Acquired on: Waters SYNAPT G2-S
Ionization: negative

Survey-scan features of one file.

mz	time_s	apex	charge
611.505	692	2.0e3	1
553.246	695	3.1e3	1
433.331	696	8.8e3	1
501.318	696	2.9e3	-
383.188	696	2.0e3	-
285.243	697	2.3e3	-
555.352	697	2.1e3	-
241.217	699	1.1e4	1
223.028	699	5.3e3	-
309.204	699	4.2e3	-
269.248	699	2.1e3	1
571.346	699	2.1e3	1
684.949	701	5.6e3	-
457.315	702	8.9e3	1
351.251	702	3.5e3	-
645.529	703	3.9e3	-
585.362	703	3.1e3	1
681.505	703	2.5e3	-
691.533	707	5.3e3	-
267.233	708	2.1e3	1
251.051	714	5.4e3	1
485.346	714	3.9e3	1
734.946	714	2.3e3	-
613.395	714	2.1e3	1
313.237	716	2.3e3	-
341.269	719	3.8e3	1
255.233	720	1.2e5	1
355.157	720	2.4e4	1
323.219	720	2.4e4	1
533.452	720	4.2e3	-
237.035	722	6.1e3	-
281.248	723	8.7e4	1
349.235	723	1.1e4	1
381.173	723	8.6e3	1
499.362	723	2.5e3	1
165.979	733	5.8e3	1
269.249	733	5.1e3	1
160.936	733	3.7e3	-
433.331	734	4.2e3	1
269.248	742	2.1e3	-
